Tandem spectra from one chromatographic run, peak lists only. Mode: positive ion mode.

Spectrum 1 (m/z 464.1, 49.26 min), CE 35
```text
(193.0, 269)
(194.0, 235)
(195.1, 999)
(207.1, 151)
(208.1, 295)
(209.0, 748)
(209.9, 117)
(211.0, 131)
(227.0, 74)
(445.4, 110)
```

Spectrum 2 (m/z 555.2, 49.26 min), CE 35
```text
(407.1, 217)
(458.0, 256)
(519.8, 321)
(534.3, 366)
(536.5, 662)
(537.7, 312)
(538.5, 489)
(539.6, 222)
(542.7, 459)
(548.5, 999)
```

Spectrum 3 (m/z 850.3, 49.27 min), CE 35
```text
(281.1, 346)
(341.1, 202)
(355.1, 999)
(371.1, 302)
(429.0, 282)
(444.9, 245)
(814.2, 504)
(814.8, 390)
(830.5, 539)
(831.6, 210)
```

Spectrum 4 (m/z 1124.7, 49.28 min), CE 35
```text
(994.7, 53)
(995.7, 60)
(1037.6, 25)
(1038.6, 45)
(1065.7, 670)
(1066.6, 999)
(1067.6, 58)
(1096.7, 29)
(1105.7, 149)
(1106.7, 235)
```

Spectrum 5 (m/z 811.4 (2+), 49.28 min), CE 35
```text
(666.6, 75)
(680.1, 545)
(681.0, 111)
(722.7, 157)
(736.6, 999)
(737.5, 192)
(788.1, 204)
(793.2, 78)
(1164.5, 181)
(1165.5, 96)
```

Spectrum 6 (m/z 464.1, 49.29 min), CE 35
```text
(192.3, 105)
(193.1, 305)
(194.0, 380)
(195.0, 999)
(208.1, 361)
(209.0, 872)
(210.1, 135)
(211.1, 152)
(445.4, 235)
(446.3, 102)
```

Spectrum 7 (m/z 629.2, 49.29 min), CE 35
```text
(223.1, 244)
(356.2, 260)
(372.1, 281)
(415.2, 277)
(591.4, 306)
(592.4, 188)
(593.3, 287)
(596.9, 261)
(610.4, 706)
(611.5, 999)
```

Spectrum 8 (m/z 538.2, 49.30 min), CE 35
```text
(269.1, 127)
(280.7, 102)
(281.5, 159)
(283.2, 158)
(510.5, 183)
(519.3, 350)
(520.4, 471)
(521.2, 999)
(528.7, 164)
(529.6, 170)
```

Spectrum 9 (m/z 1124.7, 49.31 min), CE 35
```text
(994.6, 38)
(995.6, 79)
(1038.7, 35)
(1065.8, 635)
(1066.7, 999)
(1067.7, 91)
(1096.7, 39)
(1105.7, 114)
(1106.7, 274)
(1107.8, 22)
```

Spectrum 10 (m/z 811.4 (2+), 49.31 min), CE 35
```text
(665.8, 75)
(679.8, 242)
(680.5, 286)
(722.7, 119)
(736.6, 999)
(737.6, 192)
(788.1, 163)
(1065.5, 72)
(1164.6, 156)
(1165.6, 93)
```

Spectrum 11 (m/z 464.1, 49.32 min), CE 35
```text
(193.0, 378)
(194.1, 420)
(195.1, 999)
(207.2, 224)
(208.1, 245)
(209.1, 986)
(211.0, 210)
(227.1, 98)
(445.5, 136)
(454.9, 73)
```

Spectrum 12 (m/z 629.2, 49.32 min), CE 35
```text
(223.0, 183)
(327.3, 162)
(356.0, 149)
(371.0, 316)
(372.1, 223)
(571.3, 175)
(592.5, 199)
(597.1, 317)
(610.4, 999)
(611.4, 719)
```

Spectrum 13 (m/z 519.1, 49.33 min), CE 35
```text
(221.1, 28)
(265.1, 20)
(267.0, 47)
(281.1, 999)
(297.0, 18)
(298.8, 51)
(321.8, 16)
(341.2, 21)
(415.0, 47)
(502.9, 481)
```

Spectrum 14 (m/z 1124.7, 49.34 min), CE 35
```text
(994.5, 36)
(995.5, 79)
(1038.7, 39)
(1065.6, 393)
(1066.6, 999)
(1067.7, 69)
(1096.7, 37)
(1105.8, 85)
(1106.7, 249)
(1107.6, 23)
```

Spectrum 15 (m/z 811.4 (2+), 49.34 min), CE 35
```text
(665.8, 77)
(666.7, 80)
(680.1, 485)
(681.0, 97)
(723.1, 93)
(736.6, 999)
(737.6, 155)
(788.1, 187)
(1164.6, 174)
(1165.6, 102)
```

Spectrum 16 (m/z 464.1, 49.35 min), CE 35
```text
(193.0, 332)
(194.0, 300)
(195.0, 999)
(207.0, 96)
(208.1, 382)
(209.1, 812)
(210.0, 131)
(211.1, 148)
(445.3, 254)
(454.5, 123)
```

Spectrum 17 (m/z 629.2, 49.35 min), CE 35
```text
(355.6, 413)
(370.9, 212)
(372.0, 192)
(415.2, 381)
(582.8, 256)
(592.4, 209)
(593.2, 227)
(598.3, 227)
(610.5, 999)
(611.3, 860)
```

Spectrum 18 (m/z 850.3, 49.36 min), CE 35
```text
(281.0, 413)
(341.1, 139)
(355.1, 999)
(371.1, 299)
(428.8, 220)
(445.0, 260)
(503.1, 163)
(814.5, 763)
(830.5, 421)
(831.5, 137)
```

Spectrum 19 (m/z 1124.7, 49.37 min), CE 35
```text
(994.7, 63)
(995.6, 67)
(1037.8, 27)
(1038.7, 36)
(1065.6, 667)
(1066.6, 999)
(1067.7, 76)
(1096.6, 44)
(1105.6, 148)
(1106.6, 265)
```

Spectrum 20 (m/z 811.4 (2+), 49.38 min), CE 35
```text
(680.1, 447)
(681.0, 117)
(722.6, 129)
(736.6, 999)
(737.5, 190)
(788.1, 159)
(793.2, 79)
(1164.5, 153)
(1165.5, 107)
(1221.5, 81)
```

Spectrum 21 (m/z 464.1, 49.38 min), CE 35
```text
(193.0, 300)
(194.1, 376)
(195.0, 999)
(207.0, 140)
(208.0, 305)
(209.1, 942)
(210.1, 111)
(211.0, 143)
(227.0, 149)
(445.5, 172)
```

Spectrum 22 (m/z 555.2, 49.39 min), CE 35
```text
(427.5, 280)
(451.9, 330)
(457.6, 292)
(499.4, 294)
(534.7, 611)
(536.4, 329)
(537.4, 487)
(538.4, 462)
(542.8, 841)
(548.6, 999)
```

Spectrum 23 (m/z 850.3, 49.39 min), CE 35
```text
(281.1, 258)
(355.1, 999)
(371.0, 309)
(444.9, 255)
(502.9, 263)
(814.0, 273)
(814.7, 505)
(830.4, 501)
(831.2, 361)
(832.1, 240)
```

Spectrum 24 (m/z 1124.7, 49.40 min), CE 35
```text
(864.5, 22)
(994.6, 30)
(995.6, 76)
(1038.7, 40)
(1065.8, 399)
(1066.7, 999)
(1067.7, 74)
(1096.6, 42)
(1105.8, 93)
(1106.7, 241)
```

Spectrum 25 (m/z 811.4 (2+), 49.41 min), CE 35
```text
(666.1, 106)
(680.1, 427)
(681.0, 87)
(722.6, 144)
(736.6, 999)
(737.5, 175)
(788.1, 163)
(801.7, 92)
(1164.6, 175)
(1165.6, 109)
```

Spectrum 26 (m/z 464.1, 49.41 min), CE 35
```text
(193.0, 364)
(194.1, 306)
(195.1, 999)
(207.1, 209)
(208.0, 311)
(209.1, 861)
(210.1, 102)
(211.0, 145)
(445.5, 280)
(454.4, 66)
```

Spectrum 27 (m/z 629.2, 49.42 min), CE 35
```text
(356.1, 183)
(371.2, 205)
(591.3, 219)
(592.4, 213)
(593.3, 269)
(596.5, 234)
(597.3, 181)
(610.5, 999)
(611.5, 827)
(628.9, 181)
```

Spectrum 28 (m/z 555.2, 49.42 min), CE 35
```text
(458.1, 165)
(490.6, 160)
(509.9, 171)
(534.7, 155)
(536.4, 363)
(537.3, 352)
(538.3, 377)
(542.8, 369)
(543.8, 155)
(548.5, 999)
```

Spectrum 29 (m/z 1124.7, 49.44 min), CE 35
```text
(864.5, 22)
(994.5, 25)
(995.6, 77)
(1038.7, 40)
(1065.7, 434)
(1066.7, 999)
(1067.7, 61)
(1096.7, 39)
(1105.8, 88)
(1106.7, 264)
```

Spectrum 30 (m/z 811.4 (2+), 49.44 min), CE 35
```text
(666.1, 105)
(680.0, 481)
(681.0, 102)
(722.6, 127)
(736.6, 999)
(737.5, 223)
(787.9, 105)
(788.6, 130)
(1164.6, 167)
(1165.5, 115)
```

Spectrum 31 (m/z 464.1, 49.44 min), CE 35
```text
(193.0, 482)
(194.0, 357)
(195.1, 971)
(207.1, 136)
(208.2, 346)
(209.1, 999)
(210.1, 120)
(211.0, 180)
(226.9, 118)
(445.3, 176)
```

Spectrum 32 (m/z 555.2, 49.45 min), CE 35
```text
(426.0, 354)
(461.8, 356)
(521.0, 414)
(529.5, 461)
(534.3, 630)
(536.6, 627)
(537.4, 639)
(538.2, 595)
(542.6, 985)
(548.5, 999)
```

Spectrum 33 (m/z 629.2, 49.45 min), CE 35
```text
(356.0, 167)
(372.1, 201)
(415.4, 210)
(445.8, 179)
(582.5, 197)
(585.2, 174)
(592.3, 254)
(593.4, 381)
(610.4, 793)
(611.3, 999)
```

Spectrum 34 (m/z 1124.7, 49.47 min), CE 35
```text
(994.5, 48)
(995.6, 74)
(1038.7, 33)
(1065.6, 614)
(1066.6, 999)
(1067.6, 64)
(1095.6, 23)
(1096.7, 49)
(1105.6, 150)
(1106.6, 251)
```

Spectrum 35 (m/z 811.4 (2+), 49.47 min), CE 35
```text
(666.1, 151)
(679.8, 333)
(680.6, 271)
(722.6, 137)
(736.6, 999)
(737.6, 200)
(788.2, 185)
(1164.5, 157)
(1165.5, 112)
(1222.7, 70)
```

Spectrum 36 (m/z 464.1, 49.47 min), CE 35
```text
(193.1, 294)
(194.0, 369)
(195.0, 999)
(207.1, 222)
(208.1, 312)
(209.1, 744)
(210.1, 107)
(211.1, 172)
(445.4, 193)
(446.5, 90)
```

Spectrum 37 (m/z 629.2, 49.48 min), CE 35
```text
(355.1, 112)
(371.0, 118)
(415.2, 204)
(583.5, 198)
(592.5, 202)
(593.5, 320)
(597.6, 194)
(610.4, 999)
(611.5, 536)
(615.5, 102)
```

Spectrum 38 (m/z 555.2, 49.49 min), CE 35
```text
(482.7, 202)
(526.6, 294)
(528.8, 197)
(534.2, 314)
(535.2, 186)
(536.5, 415)
(537.4, 274)
(538.4, 454)
(543.1, 320)
(548.7, 999)
```

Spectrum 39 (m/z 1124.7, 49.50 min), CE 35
```text
(994.6, 50)
(995.6, 67)
(1038.6, 33)
(1065.6, 574)
(1066.6, 999)
(1067.6, 91)
(1096.8, 43)
(1105.7, 134)
(1106.7, 240)
(1107.8, 24)
```

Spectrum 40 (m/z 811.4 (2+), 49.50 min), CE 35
```text
(666.2, 115)
(679.8, 283)
(680.5, 306)
(722.7, 117)
(736.7, 999)
(737.5, 167)
(788.1, 182)
(1164.6, 168)
(1165.6, 130)
(1221.6, 67)
```

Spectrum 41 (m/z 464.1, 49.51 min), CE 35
```text
(192.1, 88)
(193.1, 327)
(194.1, 336)
(195.1, 999)
(207.1, 182)
(208.1, 332)
(209.0, 753)
(211.1, 234)
(227.0, 151)
(445.4, 180)
```

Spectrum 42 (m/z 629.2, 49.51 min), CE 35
```text
(318.3, 93)
(356.0, 115)
(370.9, 248)
(372.0, 221)
(415.3, 124)
(591.3, 124)
(592.4, 132)
(601.6, 89)
(610.6, 999)
(611.6, 341)
```

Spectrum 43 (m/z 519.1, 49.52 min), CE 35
```text
(221.1, 30)
(265.1, 29)
(267.1, 57)
(281.1, 999)
(298.6, 77)
(341.1, 23)
(415.0, 54)
(500.6, 20)
(501.7, 13)
(502.9, 555)
```

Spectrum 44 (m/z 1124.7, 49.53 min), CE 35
```text
(994.6, 42)
(995.6, 69)
(1037.7, 23)
(1038.6, 41)
(1065.6, 495)
(1066.6, 999)
(1067.7, 47)
(1096.6, 32)
(1105.7, 110)
(1106.7, 214)
```

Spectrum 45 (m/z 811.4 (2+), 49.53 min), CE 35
```text
(666.0, 96)
(679.8, 256)
(680.6, 305)
(723.1, 81)
(736.6, 999)
(737.5, 136)
(788.2, 174)
(1065.4, 72)
(1164.5, 128)
(1165.5, 109)
```

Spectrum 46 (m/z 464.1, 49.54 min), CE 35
```text
(193.0, 361)
(194.1, 373)
(195.1, 999)
(207.1, 95)
(208.2, 253)
(209.1, 802)
(210.1, 93)
(211.1, 109)
(227.0, 102)
(445.3, 181)
```

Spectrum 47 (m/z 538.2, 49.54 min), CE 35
```text
(281.4, 221)
(283.2, 188)
(481.3, 301)
(510.0, 194)
(519.3, 492)
(520.5, 999)
(521.3, 891)
(522.4, 193)
(529.5, 274)
(538.5, 220)
```

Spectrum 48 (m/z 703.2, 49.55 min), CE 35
```text
(371.0, 559)
(371.9, 426)
(429.0, 842)
(430.1, 957)
(444.9, 538)
(446.0, 968)
(666.6, 645)
(667.5, 999)
(684.5, 389)
(685.4, 587)
```

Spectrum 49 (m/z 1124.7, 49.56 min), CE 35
```text
(864.5, 19)
(994.6, 38)
(995.6, 60)
(1038.6, 37)
(1065.7, 445)
(1066.6, 999)
(1067.6, 64)
(1096.7, 34)
(1105.8, 116)
(1106.6, 231)
```

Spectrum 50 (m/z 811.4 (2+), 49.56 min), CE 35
```text
(666.0, 112)
(680.1, 486)
(681.1, 73)
(722.6, 100)
(736.6, 999)
(737.6, 156)
(787.9, 98)
(788.5, 103)
(1164.5, 174)
(1165.6, 97)
```

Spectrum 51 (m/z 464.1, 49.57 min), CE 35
```text
(193.0, 430)
(194.0, 387)
(195.0, 999)
(207.2, 177)
(208.1, 379)
(209.1, 911)
(211.0, 147)
(227.1, 103)
(445.4, 132)
(446.2, 205)
```

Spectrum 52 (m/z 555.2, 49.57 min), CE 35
```text
(427.0, 317)
(458.0, 310)
(467.0, 267)
(482.9, 248)
(490.0, 245)
(536.3, 534)
(537.4, 485)
(538.4, 493)
(543.0, 694)
(548.5, 999)
```

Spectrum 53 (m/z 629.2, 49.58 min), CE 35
```text
(370.8, 236)
(372.1, 254)
(592.3, 343)
(593.2, 277)
(593.8, 219)
(596.7, 367)
(597.7, 213)
(610.5, 680)
(611.3, 999)
(612.7, 196)
```

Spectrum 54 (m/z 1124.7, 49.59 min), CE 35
```text
(994.6, 50)
(995.6, 81)
(1037.6, 29)
(1038.7, 42)
(1065.7, 725)
(1066.7, 999)
(1067.7, 63)
(1096.8, 32)
(1105.6, 158)
(1106.7, 247)
```

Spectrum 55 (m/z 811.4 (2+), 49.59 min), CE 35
```text
(666.0, 125)
(680.1, 463)
(681.0, 97)
(722.7, 120)
(736.6, 999)
(737.5, 190)
(788.1, 167)
(1164.5, 145)
(1165.5, 104)
(1221.5, 76)
```

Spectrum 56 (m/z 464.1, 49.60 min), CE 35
```text
(193.1, 323)
(194.1, 264)
(195.0, 999)
(207.1, 118)
(208.1, 224)
(209.0, 824)
(211.0, 163)
(445.3, 216)
(446.4, 95)
(454.5, 132)
```

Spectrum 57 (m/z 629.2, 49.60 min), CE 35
```text
(370.7, 193)
(372.0, 273)
(415.2, 285)
(437.7, 198)
(485.3, 191)
(591.3, 189)
(592.5, 260)
(593.4, 352)
(610.5, 972)
(611.4, 999)
```

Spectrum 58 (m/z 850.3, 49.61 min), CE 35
```text
(281.0, 475)
(355.0, 999)
(371.0, 387)
(429.1, 329)
(444.9, 345)
(502.8, 346)
(814.0, 342)
(814.6, 791)
(830.4, 501)
(831.2, 507)
```

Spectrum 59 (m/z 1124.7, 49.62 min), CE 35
```text
(994.5, 60)
(995.6, 66)
(1037.8, 21)
(1038.7, 39)
(1065.6, 519)
(1066.6, 999)
(1067.7, 68)
(1096.7, 36)
(1105.7, 139)
(1106.7, 253)
```

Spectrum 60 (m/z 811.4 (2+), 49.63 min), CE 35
```text
(666.0, 194)
(679.8, 455)
(680.5, 473)
(722.6, 170)
(736.3, 882)
(737.0, 999)
(788.1, 294)
(1164.5, 255)
(1165.6, 206)
(1221.6, 113)
```

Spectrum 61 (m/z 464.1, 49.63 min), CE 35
```text
(193.0, 422)
(194.1, 361)
(195.1, 999)
(196.1, 98)
(207.1, 158)
(208.2, 180)
(209.1, 825)
(211.1, 149)
(227.0, 86)
(445.4, 183)
```

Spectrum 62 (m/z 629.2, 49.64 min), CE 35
```text
(370.8, 171)
(372.0, 274)
(415.2, 332)
(516.3, 259)
(592.2, 232)
(593.6, 272)
(596.4, 194)
(597.3, 225)
(610.5, 664)
(611.5, 999)
```

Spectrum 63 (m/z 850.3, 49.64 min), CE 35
```text
(267.1, 225)
(281.2, 330)
(341.0, 234)
(355.1, 999)
(371.0, 210)
(444.9, 205)
(813.9, 276)
(814.6, 496)
(830.6, 523)
(831.7, 344)
```

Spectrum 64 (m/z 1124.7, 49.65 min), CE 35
```text
(994.7, 45)
(995.6, 55)
(1038.6, 39)
(1065.7, 610)
(1066.6, 999)
(1067.6, 65)
(1095.7, 27)
(1096.8, 31)
(1105.7, 132)
(1106.7, 250)
```

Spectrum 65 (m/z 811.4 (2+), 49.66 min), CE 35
```text
(665.8, 83)
(666.5, 87)
(680.1, 475)
(681.1, 88)
(722.6, 154)
(736.6, 999)
(737.5, 217)
(788.0, 153)
(1164.6, 142)
(1165.6, 105)
```

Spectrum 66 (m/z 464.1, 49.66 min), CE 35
```text
(192.9, 377)
(194.0, 384)
(195.0, 999)
(207.1, 102)
(208.1, 249)
(209.1, 759)
(210.2, 74)
(211.0, 168)
(226.9, 100)
(445.4, 167)
```

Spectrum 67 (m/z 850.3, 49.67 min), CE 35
```text
(267.1, 192)
(281.1, 360)
(355.1, 999)
(429.0, 260)
(444.9, 274)
(503.0, 167)
(813.8, 252)
(814.6, 638)
(830.6, 260)
(831.5, 232)
```

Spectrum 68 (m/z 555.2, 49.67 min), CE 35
```text
(452.7, 271)
(458.1, 294)
(491.0, 208)
(534.4, 379)
(536.3, 325)
(537.3, 358)
(538.3, 456)
(539.7, 333)
(542.7, 991)
(548.4, 999)
```

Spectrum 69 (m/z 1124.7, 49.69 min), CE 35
```text
(864.5, 26)
(994.6, 36)
(995.7, 66)
(1038.7, 35)
(1065.6, 494)
(1066.6, 999)
(1067.6, 52)
(1096.7, 36)
(1105.6, 124)
(1106.6, 263)
```

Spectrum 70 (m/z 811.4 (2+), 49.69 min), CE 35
```text
(665.8, 97)
(680.1, 484)
(681.0, 97)
(736.6, 999)
(737.4, 140)
(788.1, 186)
(793.2, 87)
(1164.5, 170)
(1165.5, 105)
(1221.6, 80)
```

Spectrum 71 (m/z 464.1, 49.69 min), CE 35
```text
(193.1, 252)
(194.1, 197)
(195.1, 999)
(207.2, 122)
(208.1, 265)
(209.0, 754)
(210.0, 84)
(211.1, 74)
(445.3, 113)
(446.2, 77)
```

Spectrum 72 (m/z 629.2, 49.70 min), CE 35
```text
(355.0, 170)
(371.9, 155)
(431.5, 166)
(445.9, 153)
(571.2, 211)
(583.3, 210)
(593.3, 243)
(610.5, 999)
(611.4, 606)
(612.4, 164)
```

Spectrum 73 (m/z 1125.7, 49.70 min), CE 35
```text
(995.6, 77)
(996.6, 39)
(1038.6, 33)
(1039.6, 24)
(1066.6, 999)
(1067.6, 609)
(1068.7, 28)
(1096.7, 39)
(1106.7, 230)
(1107.7, 163)
```

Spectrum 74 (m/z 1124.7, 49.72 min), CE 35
```text
(864.5, 24)
(994.7, 24)
(995.7, 69)
(1038.7, 43)
(1065.8, 443)
(1066.7, 999)
(1067.6, 92)
(1096.8, 37)
(1105.7, 66)
(1106.7, 285)
```

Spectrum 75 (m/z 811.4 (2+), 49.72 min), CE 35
```text
(666.1, 270)
(680.1, 770)
(681.0, 132)
(723.1, 159)
(736.3, 999)
(737.0, 887)
(787.9, 180)
(788.6, 191)
(1164.6, 316)
(1165.6, 178)
```

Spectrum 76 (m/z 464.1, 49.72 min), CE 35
```text
(193.0, 410)
(194.0, 456)
(195.1, 999)
(207.1, 114)
(208.1, 474)
(209.1, 998)
(211.0, 127)
(227.1, 100)
(445.4, 218)
(454.7, 117)
```

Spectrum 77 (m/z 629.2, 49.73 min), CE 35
```text
(356.2, 286)
(415.4, 251)
(417.3, 311)
(436.6, 286)
(446.0, 245)
(592.4, 393)
(593.7, 661)
(597.4, 342)
(610.5, 999)
(611.4, 977)
```

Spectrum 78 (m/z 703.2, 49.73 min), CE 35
```text
(342.1, 346)
(371.0, 679)
(371.9, 400)
(429.2, 955)
(430.1, 807)
(444.9, 609)
(445.9, 833)
(666.5, 497)
(667.5, 621)
(685.3, 999)
```

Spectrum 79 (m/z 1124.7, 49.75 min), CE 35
```text
(864.5, 19)
(994.6, 38)
(995.6, 82)
(1038.7, 50)
(1065.7, 375)
(1066.7, 999)
(1067.7, 59)
(1096.8, 30)
(1105.7, 64)
(1106.7, 302)
```

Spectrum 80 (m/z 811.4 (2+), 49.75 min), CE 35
```text
(666.1, 129)
(679.8, 262)
(680.5, 276)
(736.5, 999)
(737.5, 156)
(788.1, 156)
(793.2, 80)
(1164.5, 141)
(1165.6, 87)
(1221.7, 80)
```

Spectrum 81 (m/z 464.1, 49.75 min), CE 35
```text
(193.1, 402)
(194.0, 338)
(195.0, 999)
(207.1, 111)
(208.1, 398)
(209.0, 769)
(211.1, 189)
(227.0, 127)
(445.4, 146)
(446.4, 106)
```

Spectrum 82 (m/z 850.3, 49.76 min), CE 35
```text
(267.1, 259)
(281.1, 394)
(341.2, 225)
(355.1, 999)
(371.1, 325)
(444.9, 310)
(502.8, 247)
(814.7, 777)
(830.5, 430)
(831.4, 300)
```

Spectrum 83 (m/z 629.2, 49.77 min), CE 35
```text
(356.3, 218)
(371.6, 184)
(592.4, 426)
(593.5, 734)
(596.5, 217)
(597.4, 278)
(600.8, 260)
(605.6, 192)
(610.3, 495)
(611.1, 999)
```

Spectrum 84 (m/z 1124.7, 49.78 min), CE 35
```text
(995.6, 72)
(1038.7, 40)
(1062.8, 22)
(1065.9, 330)
(1066.7, 999)
(1067.7, 64)
(1096.7, 44)
(1105.9, 57)
(1106.7, 238)
(1107.7, 24)
```

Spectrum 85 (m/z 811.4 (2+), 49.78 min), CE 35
```text
(666.1, 210)
(679.8, 468)
(680.7, 520)
(722.6, 204)
(736.3, 865)
(737.0, 999)
(788.1, 310)
(801.8, 120)
(1164.5, 260)
(1165.5, 155)
```

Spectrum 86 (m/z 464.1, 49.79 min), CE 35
```text
(193.0, 309)
(194.0, 346)
(195.0, 999)
(207.1, 98)
(208.1, 182)
(209.0, 662)
(210.0, 132)
(211.0, 170)
(227.1, 97)
(445.4, 241)
```

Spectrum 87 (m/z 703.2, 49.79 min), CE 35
```text
(355.0, 374)
(371.0, 467)
(372.0, 416)
(429.0, 779)
(430.1, 890)
(444.9, 574)
(446.0, 557)
(666.9, 456)
(667.6, 444)
(685.3, 999)
```

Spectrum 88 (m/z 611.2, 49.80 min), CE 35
```text
(195.1, 135)
(366.2, 98)
(397.2, 361)
(398.3, 916)
(399.3, 147)
(437.2, 115)
(448.2, 451)
(449.3, 999)
(450.3, 136)
(578.3, 345)
```

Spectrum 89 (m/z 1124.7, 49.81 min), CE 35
```text
(864.6, 21)
(994.6, 32)
(995.6, 61)
(1038.7, 36)
(1065.7, 393)
(1066.6, 999)
(1067.6, 66)
(1096.7, 36)
(1105.6, 90)
(1106.7, 267)
```

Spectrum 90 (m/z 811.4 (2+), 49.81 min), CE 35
```text
(665.8, 145)
(680.1, 765)
(681.0, 189)
(722.6, 218)
(736.4, 924)
(737.1, 999)
(788.1, 299)
(1065.6, 143)
(1164.6, 284)
(1165.5, 151)
```

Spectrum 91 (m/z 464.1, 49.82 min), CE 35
```text
(192.1, 111)
(193.0, 390)
(194.0, 277)
(195.1, 999)
(207.2, 138)
(208.1, 249)
(209.1, 883)
(210.1, 95)
(211.0, 70)
(445.4, 135)
```

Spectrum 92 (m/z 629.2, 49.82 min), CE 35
```text
(414.3, 297)
(415.5, 302)
(427.9, 282)
(591.4, 321)
(592.3, 300)
(593.4, 333)
(597.2, 365)
(610.5, 608)
(611.4, 999)
(612.5, 323)
```

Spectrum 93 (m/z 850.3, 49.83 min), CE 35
```text
(267.1, 193)
(281.1, 401)
(341.1, 185)
(355.1, 999)
(371.1, 187)
(444.9, 225)
(814.4, 871)
(830.4, 287)
(831.0, 249)
(831.6, 230)
```

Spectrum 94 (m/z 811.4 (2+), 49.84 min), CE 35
```text
(666.1, 209)
(679.9, 421)
(680.7, 443)
(722.7, 187)
(736.3, 835)
(737.0, 999)
(788.1, 287)
(793.3, 118)
(1164.6, 246)
(1165.6, 150)
```

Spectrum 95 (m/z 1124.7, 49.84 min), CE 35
```text
(994.6, 41)
(995.6, 69)
(1037.7, 22)
(1038.7, 37)
(1065.7, 549)
(1066.6, 999)
(1067.6, 65)
(1096.7, 40)
(1105.8, 145)
(1106.7, 224)
```

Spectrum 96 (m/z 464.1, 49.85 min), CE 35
```text
(193.0, 224)
(194.0, 380)
(195.0, 999)
(207.1, 107)
(208.1, 217)
(209.0, 920)
(210.1, 137)
(211.1, 175)
(227.1, 101)
(445.5, 173)
```

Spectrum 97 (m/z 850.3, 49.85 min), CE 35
```text
(281.2, 380)
(341.1, 240)
(355.1, 999)
(371.0, 277)
(429.0, 230)
(444.9, 239)
(814.4, 805)
(830.4, 393)
(831.1, 341)
(832.1, 321)
```

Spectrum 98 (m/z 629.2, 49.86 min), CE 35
```text
(416.5, 249)
(427.8, 393)
(485.1, 254)
(591.3, 262)
(592.4, 230)
(593.5, 442)
(596.6, 230)
(597.4, 317)
(610.6, 999)
(611.5, 762)
```

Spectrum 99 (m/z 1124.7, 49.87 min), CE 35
```text
(864.6, 29)
(994.6, 53)
(995.6, 79)
(1038.6, 39)
(1065.6, 637)
(1066.6, 999)
(1067.6, 81)
(1096.8, 42)
(1105.6, 142)
(1106.6, 277)
```

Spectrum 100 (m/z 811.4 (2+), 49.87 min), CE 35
```text
(665.8, 72)
(680.1, 448)
(681.0, 91)
(722.4, 73)
(736.6, 999)
(737.5, 183)
(788.1, 221)
(793.2, 94)
(1164.5, 160)
(1165.6, 99)
```

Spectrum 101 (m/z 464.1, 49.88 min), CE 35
```text
(192.1, 114)
(193.1, 335)
(194.1, 393)
(195.1, 999)
(207.0, 99)
(208.0, 280)
(209.0, 919)
(210.0, 101)
(211.0, 154)
(445.4, 312)
```

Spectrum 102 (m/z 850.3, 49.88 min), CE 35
```text
(281.2, 492)
(355.0, 999)
(371.0, 229)
(429.1, 246)
(444.8, 198)
(502.9, 196)
(814.6, 933)
(830.3, 335)
(831.3, 392)
(832.0, 211)
```

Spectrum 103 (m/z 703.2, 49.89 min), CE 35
```text
(281.1, 376)
(355.2, 429)
(371.1, 507)
(429.0, 999)
(430.0, 753)
(444.9, 558)
(445.9, 751)
(666.4, 657)
(667.6, 761)
(685.3, 904)
```

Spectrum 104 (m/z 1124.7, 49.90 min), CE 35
```text
(994.5, 41)
(995.6, 72)
(1037.7, 29)
(1038.7, 37)
(1065.7, 618)
(1066.7, 999)
(1067.6, 65)
(1096.7, 41)
(1105.6, 127)
(1106.7, 265)
```

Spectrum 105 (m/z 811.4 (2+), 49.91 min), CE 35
```text
(665.9, 84)
(680.1, 466)
(681.0, 81)
(722.6, 116)
(736.6, 999)
(737.5, 188)
(787.9, 101)
(788.6, 122)
(1164.5, 160)
(1165.6, 103)
```

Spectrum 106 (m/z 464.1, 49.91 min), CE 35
```text
(192.2, 75)
(193.1, 370)
(194.0, 359)
(195.0, 999)
(207.1, 138)
(208.1, 396)
(209.0, 825)
(211.1, 119)
(445.3, 241)
(446.3, 88)
```

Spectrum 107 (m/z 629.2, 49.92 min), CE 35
```text
(371.9, 292)
(427.6, 249)
(512.2, 240)
(571.3, 249)
(593.4, 306)
(596.6, 493)
(597.3, 329)
(610.7, 999)
(611.6, 831)
(612.8, 253)
```

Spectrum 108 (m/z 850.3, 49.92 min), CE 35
```text
(281.1, 296)
(341.0, 268)
(355.0, 999)
(429.3, 161)
(444.9, 287)
(502.9, 238)
(813.9, 226)
(814.6, 511)
(830.7, 417)
(831.6, 258)
```

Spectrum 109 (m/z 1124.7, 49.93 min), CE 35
```text
(994.7, 71)
(995.6, 78)
(1038.7, 43)
(1065.6, 562)
(1066.6, 999)
(1067.7, 68)
(1095.7, 23)
(1096.6, 34)
(1105.6, 122)
(1106.7, 248)
```

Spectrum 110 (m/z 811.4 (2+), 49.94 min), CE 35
```text
(666.1, 215)
(679.9, 450)
(680.5, 377)
(722.6, 172)
(736.3, 999)
(737.1, 866)
(788.1, 231)
(793.7, 117)
(1164.5, 258)
(1165.6, 146)
```

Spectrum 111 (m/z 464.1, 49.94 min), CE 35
```text
(193.1, 336)
(194.0, 440)
(195.0, 999)
(196.1, 78)
(207.1, 181)
(208.1, 331)
(209.1, 829)
(210.0, 95)
(211.1, 184)
(445.3, 177)
```

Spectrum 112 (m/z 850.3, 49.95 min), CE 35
```text
(267.1, 214)
(281.1, 355)
(355.1, 999)
(371.0, 265)
(428.9, 209)
(444.9, 321)
(502.9, 246)
(814.6, 740)
(830.5, 410)
(831.7, 472)
```

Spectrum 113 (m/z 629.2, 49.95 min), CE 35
```text
(372.1, 380)
(414.3, 285)
(591.3, 541)
(592.3, 366)
(593.4, 328)
(596.5, 251)
(597.5, 230)
(610.6, 999)
(611.3, 728)
(612.8, 261)
```

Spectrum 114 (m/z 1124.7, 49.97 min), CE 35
```text
(994.6, 46)
(995.6, 76)
(1038.7, 31)
(1062.7, 22)
(1065.6, 534)
(1066.6, 999)
(1067.6, 70)
(1096.7, 32)
(1105.6, 124)
(1106.7, 271)
```

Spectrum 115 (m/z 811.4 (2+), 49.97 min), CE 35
```text
(666.5, 103)
(680.1, 537)
(681.0, 98)
(722.6, 141)
(736.6, 999)
(737.5, 219)
(788.1, 194)
(1065.5, 80)
(1164.5, 173)
(1165.5, 98)
```

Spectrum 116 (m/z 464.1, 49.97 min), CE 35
```text
(193.0, 415)
(194.0, 382)
(195.1, 999)
(207.0, 116)
(208.0, 267)
(209.1, 936)
(210.0, 99)
(211.1, 196)
(227.1, 81)
(445.4, 223)
```

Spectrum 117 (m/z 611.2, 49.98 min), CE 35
```text
(195.1, 142)
(366.2, 107)
(397.3, 449)
(398.3, 999)
(399.2, 135)
(437.2, 131)
(448.2, 401)
(449.3, 956)
(450.3, 170)
(578.3, 314)
```

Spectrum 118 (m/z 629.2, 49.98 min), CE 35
```text
(415.2, 216)
(569.4, 206)
(591.2, 364)
(592.4, 150)
(593.6, 345)
(597.0, 639)
(610.5, 877)
(611.3, 999)
(612.6, 155)
(628.8, 224)
```

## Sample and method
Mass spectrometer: LTQ-FT (Thermo Fisher Scientific)
This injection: blank injection
Data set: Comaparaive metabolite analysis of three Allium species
